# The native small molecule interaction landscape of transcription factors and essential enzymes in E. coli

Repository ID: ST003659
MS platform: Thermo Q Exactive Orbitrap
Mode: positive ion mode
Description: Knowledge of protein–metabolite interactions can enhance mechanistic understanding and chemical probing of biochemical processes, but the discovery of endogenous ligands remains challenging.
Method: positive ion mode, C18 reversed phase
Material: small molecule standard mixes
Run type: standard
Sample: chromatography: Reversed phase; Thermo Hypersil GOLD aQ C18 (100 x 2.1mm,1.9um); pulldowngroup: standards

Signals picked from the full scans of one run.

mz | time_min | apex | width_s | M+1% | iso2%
305.046 | 3.93 | 8.7e4 | 5 | - | -
180.076 | 3.93 | 8.3e4 | 5 | - | -
195.101 | 3.95 | 2.1e5 | 4 | - | -
488.194 | 3.95 | 1.1e5 | 6 | - | -
258.148 | 3.95 | 1.0e5 | 6 | - | -
235.097 | 3.95 | 8.7e4 | 6 | - | -
254.844 | 3.95 | 8.1e4 | 25 | - | -
449.089 | 3.96 | 2.2e5 | 4 | - | -
194.118 | 3.96 | 1.1e5 | 135 | - | -
283.096 | 3.96 | 8.6e4 | 4 | - | -
190.872 | 3.96 | 6.8e4 | 10 | - | -
246.242 | 3.98 | 3.5e5 | 7 | - | -
357.205 | 3.98 | 2.3e5 | 5 | - | -
415.232 | 3.98 | 1.8e5 | 5 | - | -
417.151 | 3.98 | 1.7e5 | 6 | - | -
576.210 | 3.98 | 1.0e5 | 5 | - | -
296.899 | 3.98 | 6.1e4 | 11 | - | -
434.236 | 3.99 | 3.3e5 | 4 | 20 | -
223.133 | 3.99 | 3.2e5 | 4 | - | -
256.960 | 3.99 | 9.5e4 | 22 | - | -
278.888 | 3.99 | 9.0e4 | 21 | - | -
262.877 | 3.99 | 7.6e4 | 17 | - | -
286.870 | 3.99 | 6.8e4 | 23 | - | -
373.036 | 3.99 | 6.4e4 | 4 | - | -
260.918 | 3.99 | 6.0e4 | 11 | - | -
295.928 | 3.99 | 5.7e4 | 11 | - | -
282.221 | 3.99 | 3.5e4 | 10 | - | -
287.091 | 4.01 | 3.4e5 | 5 | - | -
225.148 | 4.01 | 3.3e5 | 6 | 15 | -
323.200 | 4.01 | 2.5e5 | 5 | 26 | -
515.139 | 4.01 | 2.2e5 | 4 | - | -
453.117 | 4.01 | 1.8e5 | 4 | - | -
595.147 | 4.01 | 1.7e5 | 4 | - | -
509.102 | 4.01 | 1.6e5 | 3 | - | -
283.169 | 4.01 | 1.5e5 | 4 | - | -
375.198 | 4.01 | 1.4e5 | 4 | - | -
410.136 | 4.01 | 1.4e5 | 4 | - | -
382.115 | 4.01 | 1.2e5 | 8 | - | -
590.163 | 4.01 | 1.2e5 | 4 | - | -
528.215 | 4.01 | 1.2e5 | 4 | - | -
448.251 | 4.01 | 1.1e5 | 4 | - | -
520.133 | 4.01 | 1.1e5 | 3 | - | -
441.134 | 4.01 | 9.6e4 | 4 | - | -
237.959 | 4.01 | 9.3e4 | 24 | - | -
455.165 | 4.01 | 8.0e4 | 7 | - | -
653.034 | 4.01 | 7.8e4 | 5 | - | -
265.159 | 4.01 | 6.3e4 | 6 | - | -
192.972 | 4.01 | 6.3e4 | 25 | - | -
447.346 | 4.01 | 5.4e4 | 11 | - | -
238.943 | 4.01 | 5.3e4 | 9 | - | -
183.138 | 4.01 | 5.0e4 | 12 | - | -
257.100 | 4.01 | 4.6e4 | 8 | - | -
187.111 | 4.01 | 4.5e4 | 7 | - | -
380.117 | 4.02 | 1.9e5 | 7 | - | -
262.238 | 4.02 | 1.2e5 | 7 | - | -
324.876 | 4.02 | 7.6e4 | 24 | - | -
308.900 | 4.02 | 5.7e4 | 10 | - | -
236.834 | 4.02 | 4.3e4 | 6 | - | -
297.185 | 4.04 | 3.0e5 | 4 | - | -
379.099 | 4.04 | 2.8e5 | 4 | - | -
296.177 | 4.04 | 1.9e5 | 5 | - | -
534.182 | 4.04 | 1.3e5 | 4 | - | -
277.158 | 4.04 | 1.1e5 | 5 | - | -
652.198 | 4.04 | 8.4e4 | 6 | - | -
202.216 | 4.04 | 8.1e4 | 3 | - | -
413.126 | 4.04 | 7.8e4 | 5 | - | -
654.194 | 4.04 | 6.1e4 | 4 | - | -
259.190 | 4.04 | 5.9e4 | 6 | - | -
192.979 | 4.04 | 5.7e4 | 13 | - | -
240.195 | 4.04 | 5.1e4 | 4 | - | -
241.049 | 4.04 | 4.7e4 | 5 | - | -
162.023 | 4.05 | 4.1e5 | 7 | - | -
304.065 | 4.05 | 3.4e5 | 6 | 21 | -
240.070 | 4.05 | 3.3e5 | 7 | 19 | 33
198.185 | 4.05 | 3.2e5 | 4 | - | -
196.992 | 4.05 | 3.0e5 | 6 | - | -
168.001 | 4.05 | 2.9e5 | 6 | - | -
223.064 | 4.05 | 2.8e5 | 11 | - | -
217.970 | 4.05 | 1.9e5 | 6 | - | -
165.603 | 4.05 | 1.9e5 | 6 | - | -
239.062 | 4.05 | 1.9e5 | 5 | - | -
198.989 | 4.05 | 1.9e5 | 6 | - | -
164.020 | 4.05 | 1.4e5 | 6 | - | -
213.827 | 4.05 | 1.3e5 | 6 | - | -
212.038 | 4.05 | 1.2e5 | 6 | - | -
245.175 | 4.05 | 1.2e5 | 4 | - | -
253.143 | 4.05 | 9.6e4 | 12 | - | -
247.169 | 4.05 | 6.8e4 | 13 | - | -
223.112 | 4.05 | 6.3e4 | 5 | - | -
247.007 | 4.05 | 5.6e4 | 4 | - | -
166.787 | 4.05 | 5.5e4 | 5 | - | -
241.059 | 4.05 | 5.4e4 | 4 | - | -
338.195 | 4.05 | 4.5e4 | 5 | - | -
170.096 | 4.05 | 4.4e4 | 5 | - | -
297.242 | 4.05 | 4.0e4 | 7 | - | -
197.132 | 4.05 | 3.9e4 | 6 | - | -
327.201 | 4.05 | 3.5e4 | 8 | - | -
215.868 | 4.05 | 3.5e4 | 4 | - | -
622.198 | 4.07 | 2.2e5 | 4 | 34 | 26
237.079 | 4.07 | 1.3e5 | 16 | - | -
309.169 | 4.07 | 8.8e4 | 10 | - | -
592.188 | 4.07 | 7.3e4 | 5 | - | -
167.143 | 4.07 | 5.4e4 | 10 | - | -
242.112 | 4.07 | 4.4e4 | 8 | - | -
320.295 | 4.07 | 4.0e4 | 5 | - | -
249.111 | 4.07 | 3.3e4 | 4 | - | -
439.233 | 4.09 | 2.4e5 | 6 | - | -
269.118 | 4.09 | 1.2e5 | 6 | - | -
227.022 | 4.09 | 5.2e4 | 5 | - | -
299.094 | 4.09 | 4.3e4 | 5 | - | -
331.129 | 4.09 | 3.9e4 | 4 | - | -
436.234 | 4.10 | 1.8e5 | 6 | - | -
241.141 | 4.10 | 1.8e5 | 6 | - | -
327.008 | 4.10 | 1.4e5 | 4 | - | -
329.005 | 4.10 | 1.2e5 | 5 | - | -
225.043 | 4.10 | 1.0e5 | 11 | - | -
408.228 | 4.10 | 9.6e4 | 5 | - | -
457.243 | 4.10 | 9.2e4 | 4 | - | -
181.159 | 4.10 | 8.4e4 | 42 | - | -
319.103 | 4.10 | 6.7e4 | 7 | - | -
251.001 | 4.10 | 5.1e4 | 5 | - | -
305.174 | 4.10 | 4.5e4 | 5 | - | -
330.127 | 4.10 | 3.8e4 | 4 | - | -
267.268 | 4.10 | 3.8e4 | 7 | - | -
283.190 | 4.12 | 9.1e4 | 9 | - | -
272.854 | 4.12 | 6.4e4 | 10 | - | -
342.148 | 4.12 | 2.8e4 | 5 | - | -
251.128 | 4.13 | 3.0e5 | 6 | - | -
335.183 | 4.13 | 2.7e5 | 6 | - | -
443.233 | 4.13 | 1.9e5 | 5 | - | -
267.195 | 4.13 | 1.7e5 | 7 | - | -
427.139 | 4.13 | 1.7e5 | 6 | - | -
367.120 | 4.13 | 1.6e5 | 8 | - | -
249.185 | 4.13 | 9.7e4 | 7 | - | -
449.120 | 4.13 | 7.2e4 | 4 | - | -
444.182 | 4.13 | 6.6e4 | 5 | - | -
411.110 | 4.15 | 3.1e5 | 5 | - | -
365.105 | 4.15 | 2.3e5 | 5 | - | -
405.121 | 4.15 | 2.3e5 | 5 | - | -
315.162 | 4.15 | 2.2e5 | 8 | - | -
409.128 | 4.15 | 1.7e5 | 7 | - | -
339.178 | 4.15 | 1.5e5 | 7 | - | -
183.080 | 4.15 | 1.4e5 | 10 | - | -
437.147 | 4.15 | 1.4e5 | 4 | - | -
219.102 | 4.15 | 1.3e5 | 6 | - | -
330.228 | 4.15 | 1.2e5 | 5 | - | -
443.118 | 4.15 | 1.0e5 | 8 | - | -
356.243 | 4.15 | 1.0e5 | 5 | - | -
171.138 | 4.15 | 9.1e4 | 8 | - | -
810.375 | 4.15 | 7.5e4 | 6 | - | -
459.129 | 4.15 | 6.0e4 | 4 | - | -
317.159 | 4.15 | 5.7e4 | 6 | - | -
363.178 | 4.15 | 5.3e4 | 5 | - | -
181.122 | 4.17 | 3.5e5 | 10 | - | -
588.228 | 4.17 | 3.4e5 | 5 | - | -
590.224 | 4.17 | 2.4e5 | 4 | - | -
367.085 | 4.17 | 2.3e5 | 5 | - | -
385.094 | 4.17 | 1.3e5 | 5 | - | -
325.073 | 4.17 | 9.7e4 | 6 | - | -
290.269 | 4.17 | 7.6e4 | 25 | - | -
396.123 | 4.17 | 7.0e4 | 4 | - | -
357.099 | 4.17 | 6.6e4 | 6 | - | -
415.104 | 4.18 | 3.7e5 | 4 | 21 | -
207.102 | 4.18 | 3.6e5 | 4 | - | -
177.127 | 4.18 | 3.5e5 | 6 | - | -
189.091 | 4.18 | 3.5e5 | 5 | - | -
360.100 | 4.18 | 3.5e5 | 4 | - | -
195.102 | 4.18 | 3.4e5 | 6 | - | -
221.117 | 4.18 | 3.3e5 | 6 | - | -
159.117 | 4.18 | 3.3e5 | 8 | - | -
378.076 | 4.18 | 3.2e5 | 4 | - | -
415.087 | 4.18 | 3.1e5 | 5 | - | -
187.112 | 4.18 | 3.0e5 | 7 | - | -
177.091 | 4.18 | 3.0e5 | 6 | - | -
299.162 | 4.18 | 2.9e5 | 4 | - | -
350.081 | 4.18 | 2.8e5 | 4 | - | -
319.135 | 4.18 | 2.6e5 | 4 | - | -
392.125 | 4.18 | 2.5e5 | 5 | - | -
373.050 | 4.18 | 2.5e5 | 4 | - | -
195.138 | 4.18 | 2.3e5 | 6 | - | -
321.110 | 4.18 | 2.2e5 | 4 | - | -
263.125 | 4.18 | 2.2e5 | 4 | - | -
341.068 | 4.18 | 2.1e5 | 5 | - | -
183.117 | 4.18 | 2.1e5 | 5 | - | -
333.115 | 4.18 | 2.1e5 | 4 | - | -
319.063 | 4.18 | 2.1e5 | 4 | - | -
157.086 | 4.18 | 2.0e5 | 4 | - | -
159.080 | 4.18 | 1.9e5 | 6 | - | -
362.982 | 4.18 | 1.8e5 | 4 | - | -
235.133 | 4.18 | 1.8e5 | 11 | - | -
461.092 | 4.18 | 1.6e5 | 5 | - | -
381.083 | 4.18 | 1.6e5 | 6 | - | -
367.105 | 4.18 | 1.4e5 | 4 | - | -
335.078 | 4.18 | 1.4e5 | 4 | - | -
353.089 | 4.18 | 1.4e5 | 5 | - | -
163.148 | 4.18 | 1.3e5 | 7 | - | -
165.091 | 4.18 | 1.3e5 | 10 | - | -
171.080 | 4.18 | 1.2e5 | 7 | - | -
321.100 | 4.18 | 1.0e5 | 5 | - | -
410.102 | 4.18 | 9.8e4 | 4 | - | -
327.088 | 4.18 | 9.7e4 | 5 | - | -
185.096 | 4.18 | 9.4e4 | 6 | - | -
172.088 | 4.18 | 8.9e4 | 5 | - | -
163.075 | 4.18 | 8.7e4 | 9 | - | -
153.070 | 4.18 | 8.5e4 | 6 | - | -
378.212 | 4.18 | 5.4e4 | 9 | - | -
231.068 | 4.20 | 3.6e5 | 4 | - | -
159.138 | 4.20 | 3.3e5 | 4 | - | -
485.238 | 4.20 | 1.7e5 | 5 | - | -
263.057 | 4.20 | 1.6e5 | 5 | - | -
217.122 | 4.20 | 1.4e5 | 8 | - | -
235.063 | 4.20 | 1.1e5 | 4 | - | -
441.192 | 4.20 | 1.1e5 | 5 | - | -
467.227 | 4.20 | 9.2e4 | 5 | - | -
267.089 | 4.20 | 8.4e4 | 4 | - | -
293.211 | 4.20 | 5.1e4 | 14 | - | -
225.112 | 4.20 | 4.7e4 | 13 | - | -
410.135 | 4.21 | 2.3e5 | 6 | - | -
365.138 | 4.21 | 1.7e5 | 9 | - | -
433.124 | 4.21 | 1.7e5 | 4 | - | -
339.189 | 4.21 | 1.1e5 | 6 | - | -
403.150 | 4.21 | 8.0e4 | 8 | - | -
277.918 | 4.21 | 4.8e4 | 10 | - | -
356.136 | 4.23 | 3.5e5 | 8 | - | -
307.139 | 4.23 | 2.3e5 | 7 | - | -
471.131 | 4.23 | 1.6e5 | 4 | - | -
389.151 | 4.23 | 1.6e5 | 9 | - | -
226.068 | 4.23 | 1.5e5 | 6 | - | -
153.091 | 4.23 | 1.0e5 | 11 | - | -
309.020 | 4.23 | 9.4e4 | 5 | - | -
273.167 | 4.23 | 9.3e4 | 5 | - | -
187.148 | 4.23 | 9.0e4 | 5 | - | -
223.075 | 4.23 | 8.3e4 | 5 | - | -
275.164 | 4.23 | 6.9e4 | 26 | - | -
256.263 | 4.23 | 4.4e4 | 7 | - | -
253.180 | 4.24 | 4.2e5 | 8 | - | -
161.132 | 4.24 | 4.2e5 | 5 | 13 | -
823.283 | 4.24 | 4.0e5 | 4 | - | -
437.109 | 4.24 | 4.0e5 | 5 | 28 | -
416.227 | 4.24 | 3.9e5 | 5 | 17 | -
167.107 | 4.24 | 3.6e5 | 8 | - | -
311.093 | 4.24 | 3.6e5 | 5 | - | -
786.390 | 4.24 | 3.5e5 | 4 | - | -
179.143 | 4.24 | 3.5e5 | 5 | - | -
193.159 | 4.24 | 3.3e5 | 6 | - | -
175.112 | 4.24 | 3.2e5 | 6 | - | -
171.117 | 4.24 | 3.2e5 | 5 | - | -
457.116 | 4.24 | 3.1e5 | 4 | - | -
443.239 | 4.24 | 3.1e5 | 5 | - | -
673.319 | 4.24 | 3.0e5 | 4 | - | -
258.040 | 4.24 | 2.9e5 | 7 | - | -
480.108 | 4.24 | 2.9e5 | 5 | - | -
337.093 | 4.24 | 2.8e5 | 6 | - | -
423.142 | 4.24 | 2.7e5 | 5 | - | -
243.135 | 4.24 | 2.7e5 | 5 | - | -
284.185 | 4.24 | 2.6e5 | 5 | - | -
705.255 | 4.24 | 2.6e5 | 4 | - | -
690.258 | 4.24 | 2.3e5 | 4 | - | -
319.083 | 4.24 | 2.3e5 | 5 | - | -
193.122 | 4.24 | 2.2e5 | 7 | - | -
195.117 | 4.24 | 2.2e5 | 5 | - | -
225.148 | 4.24 | 2.2e5 | 5 | - | -
434.102 | 4.24 | 2.1e5 | 5 | - | -
329.060 | 4.24 | 2.1e5 | 5 | - | -
357.055 | 4.24 | 2.1e5 | 4 | - | -
475.082 | 4.24 | 1.9e5 | 5 | - | -
343.085 | 4.24 | 1.8e5 | 5 | - | -
692.256 | 4.24 | 1.8e5 | 4 | - | -
466.128 | 4.24 | 1.8e5 | 4 | - | -
421.093 | 4.24 | 1.7e5 | 4 | - | -
379.084 | 4.24 | 1.7e5 | 5 | - | -
311.049 | 4.24 | 1.7e5 | 5 | - | -
299.184 | 4.24 | 1.7e5 | 10 | - | -
338.091 | 4.24 | 1.7e5 | 5 | - | -
424.684 | 4.24 | 1.6e5 | 7 | 53 | -
158.073 | 4.24 | 1.5e5 | 8 | - | -
291.088 | 4.24 | 1.3e5 | 5 | - | -
245.032 | 4.24 | 1.2e5 | 5 | - | -
406.107 | 4.24 | 1.1e5 | 3 | - | -
175.075 | 4.24 | 1.0e5 | 8 | - | -
259.190 | 4.24 | 9.9e4 | 5 | - | -
157.065 | 4.24 | 9.8e4 | 6 | - | -
165.127 | 4.24 | 9.8e4 | 11 | - | -
151.075 | 4.24 | 8.9e4 | 8 | - | -
211.044 | 4.24 | 8.4e4 | 6 | - | -
245.153 | 4.24 | 8.3e4 | 5 | - | -
517.118 | 4.24 | 8.3e4 | 4 | - | -
359.134 | 4.24 | 8.1e4 | 5 | - | -
334.086 | 4.24 | 7.8e4 | 6 | - | -
273.206 | 4.24 | 7.4e4 | 5 | - | -
266.175 | 4.24 | 6.8e4 | 5 | - | -
352.072 | 4.24 | 6.0e4 | 5 | - | -
349.200 | 4.24 | 5.5e4 | 8 | - | -
352.041 | 4.24 | 4.4e4 | 7 | - | -
400.285 | 4.26 | 3.0e5 | 6 | 29 | -
395.116 | 4.26 | 2.5e5 | 4 | - | -
155.085 | 4.26 | 1.7e5 | 8 | - | -
390.656 | 4.26 | 1.5e5 | 4 | - | -
205.159 | 4.26 | 1.4e5 | 5 | - | -
357.145 | 4.26 | 1.3e5 | 5 | - | -
157.101 | 4.26 | 1.1e5 | 9 | - | -
392.198 | 4.26 | 9.2e4 | 5 | - | -
298.201 | 4.26 | 8.3e4 | 8 | - | -
223.169 | 4.26 | 7.7e4 | 22 | - | -
388.159 | 4.27 | 3.2e5 | 11 | - | -
363.178 | 4.27 | 2.7e5 | 6 | - | -
345.243 | 4.27 | 1.6e5 | 3 | - | -
252.123 | 4.27 | 1.4e5 | 6 | - | -
269.211 | 4.27 | 9.8e4 | 15 | - | -
239.128 | 4.27 | 8.5e4 | 13 | - | -
287.161 | 4.27 | 8.5e4 | 4 | - | -
291.195 | 4.27 | 7.8e4 | 11 | - | -
177.164 | 4.27 | 4.9e4 | 7 | - | -
513.233 | 4.29 | 3.6e5 | 5 | 22 | -
358.145 | 4.29 | 2.9e5 | 6 | 22 | -
390.109 | 4.29 | 9.1e4 | 4 | - | -
362.080 | 4.30 | 6.9e4 | 6 | - | -
437.194 | 4.32 | 1.1e5 | 6 | - | -
246.243 | 4.32 | 6.9e4 | 8 | - | -
242.284 | 4.32 | 5.8e4 | 4 | - | -
272.855 | 4.32 | 4.3e4 | 4 | - | -
167.070 | 4.34 | 3.0e5 | 6 | - | -
306.290 | 4.34 | 2.7e5 | 5 | - | -
235.096 | 4.34 | 2.2e5 | 6 | - | -
290.036 | 4.34 | 2.1e5 | 4 | - | -
219.174 | 4.34 | 2.1e5 | 6 | - | -
315.156 | 4.34 | 2.0e5 | 6 | - | -
367.979 | 4.34 | 1.3e5 | 4 | - | -
257.081 | 4.34 | 5.2e4 | 4 | - | -
440.206 | 4.35 | 3.5e5 | 6 | 40 | -
177.054 | 4.35 | 1.7e5 | 6 | - | -
412.284 | 4.35 | 1.5e5 | 4 | - | -
430.295 | 4.35 | 1.4e5 | 4 | - | -
199.045 | 4.35 | 1.2e5 | 6 | - | -
212.053 | 4.35 | 1.2e5 | 4 | - | -
285.185 | 4.35 | 8.7e4 | 14 | - | -
811.272 | 4.37 | 3.9e5 | 4 | - | -
375.198 | 4.37 | 3.6e5 | 5 | - | -
433.105 | 4.37 | 3.0e5 | 5 | - | -
488.009 | 4.37 | 2.9e5 | 6 | - | -
485.045 | 4.37 | 2.3e5 | 4 | - | -
536.077 | 4.37 | 1.8e5 | 4 | - | -
300.089 | 4.37 | 1.7e5 | 4 | - | -
493.078 | 4.37 | 1.5e5 | 4 | - | -
171.104 | 4.37 | 1.4e5 | 5 | - | -
442.003 | 4.37 | 1.2e5 | 4 | - | -
243.162 | 4.37 | 1.1e5 | 5 | - | -
199.169 | 4.37 | 9.0e4 | 42 | - | -
487.042 | 4.37 | 8.2e4 | 4 | - | -
353.251 | 4.37 | 6.2e4 | 40 | - | -
447.347 | 4.37 | 4.9e4 | 8 | - | -
173.109 | 4.38 | 4.1e5 | 6 | - | -
342.078 | 4.38 | 4.0e5 | 4 | - | -
242.154 | 4.38 | 3.9e5 | 6 | - | -
214.123 | 4.38 | 3.8e5 | 6 | - | -
343.097 | 4.38 | 3.8e5 | 4 | - | -
198.091 | 4.38 | 3.7e5 | 6 | - | -
386.068 | 4.38 | 3.5e5 | 4 | - | -
358.074 | 4.38 | 3.0e5 | 4 | - | -
188.107 | 4.38 | 2.8e5 | 6 | - | -
348.089 | 4.38 | 2.7e5 | 4 | - | -
268.133 | 4.38 | 2.5e5 | 5 | - | -
170.096 | 4.38 | 2.4e5 | 6 | - | -
333.216 | 4.38 | 2.4e5 | 5 | - | -
182.096 | 4.38 | 2.4e5 | 4 | - | -
196.112 | 4.38 | 2.4e5 | 4 | - | -
240.138 | 4.38 | 2.3e5 | 5 | - | -
222.128 | 4.38 | 2.2e5 | 6 | - | -
415.108 | 4.38 | 2.2e5 | 5 | - | -
200.143 | 4.38 | 2.2e5 | 5 | - | -
729.155 | 4.38 | 2.1e5 | 4 | - | -
388.084 | 4.38 | 2.0e5 | 4 | - | -
332.123 | 4.38 | 2.0e5 | 6 | - | -
193.442 | 4.38 | 2.0e5 | 5 | - | -
352.137 | 4.38 | 1.9e5 | 8 | - | -
184.112 | 4.38 | 1.8e5 | 4 | - | -
418.095 | 4.38 | 1.7e5 | 4 | - | -
256.097 | 4.38 | 1.7e5 | 9 | - | -
372.089 | 4.38 | 1.6e5 | 5 | - | -
353.071 | 4.38 | 1.5e5 | 4 | - | -
198.128 | 4.38 | 1.5e5 | 5 | - | -
304.154 | 4.38 | 1.5e5 | 4 | - | -
390.085 | 4.38 | 1.5e5 | 4 | - | -
168.081 | 4.38 | 1.4e5 | 5 | - | -
181.088 | 4.38 | 1.3e5 | 5 | - | -
202.123 | 4.38 | 1.3e5 | 5 | - | -
250.178 | 4.38 | 1.3e5 | 5 | - | -
214.159 | 4.38 | 1.2e5 | 4 | - | -
154.065 | 4.38 | 1.1e5 | 4 | - | -
326.115 | 4.38 | 1.1e5 | 4 | - | -
358.122 | 4.38 | 1.1e5 | 4 | - | -
447.134 | 4.38 | 1.1e5 | 4 | - | -
347.092 | 4.38 | 1.1e5 | 4 | - | -
376.069 | 4.38 | 1.0e5 | 4 | - | -
285.136 | 4.38 | 1.0e5 | 4 | - | -
501.017 | 4.38 | 1.0e5 | 4 | - | -
211.136 | 4.38 | 9.5e4 | 4 | - | -
280.026 | 4.38 | 9.2e4 | 5 | - | -
158.096 | 4.38 | 7.2e4 | 4 | - | -
244.133 | 4.40 | 4.0e5 | 6 | 19 | -
